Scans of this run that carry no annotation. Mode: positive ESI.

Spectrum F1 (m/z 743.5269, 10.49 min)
{740.4996(100%) 117.0862(61%) 740.8416(52%) 743.5244(52%) 267.1766(40%) 679.4609(39%) 725.4834(36%) 741.2625(29%) 740.9886(28%) 737.4964(27%)}

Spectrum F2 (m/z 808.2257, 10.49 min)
{808.2161(100%) 805.5820(49%) 806.5669(26%) 806.0851(22%) 760.1902(9%) 740.8491(8%) 679.4529(8%) 755.0315(8%) 273.1969(8%) 804.5858(8%)}

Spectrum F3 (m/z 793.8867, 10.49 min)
{793.8784(100%) 792.2282(15%) 774.8546(12%) 791.5505(11%) 525.3419(10%) 774.2026(10%) 790.5680(8%) 417.2808(8%) 791.3325(8%) 745.1735(8%)}

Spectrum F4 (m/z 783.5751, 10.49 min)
{783.5709(100%) 759.8553(75%) 759.5280(28%) 779.5475(27%) 760.5248(24%) 781.5607(24%) 760.1874(23%) 725.8342(21%) 780.5330(21%) 781.0952(18%)}

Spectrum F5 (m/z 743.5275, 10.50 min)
{743.5237(100%) 740.1725(93%) 740.4965(66%) 741.5053(56%) 740.8279(42%) 115.0747(41%) 267.1761(30%) 233.1773(29%) 363.9098(27%) 741.1696(26%)}

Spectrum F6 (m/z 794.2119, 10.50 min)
{794.2161(100%) 774.8622(20%) 792.2203(20%) 791.8986(16%) 554.3522(15%) 774.5373(15%) 791.4973(14%) 781.5382(14%) 744.8495(12%) 745.1948(11%)}

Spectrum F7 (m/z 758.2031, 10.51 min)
{758.1970(100%) 233.1731(69%) 755.1687(57%) 306.2053(56%) 117.0866(51%) 460.3054(50%) 755.5332(48%) 691.0085(44%) 719.4849(42%) 389.2486(41%)}

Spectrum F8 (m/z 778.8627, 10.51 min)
{774.8654(100%) 775.2047(61%) 759.8496(50%) 778.8669(37%) 776.5475(36%) 760.1828(35%) 760.5304(26%) 775.5468(24%) 774.5397(18%) 776.0629(17%)}
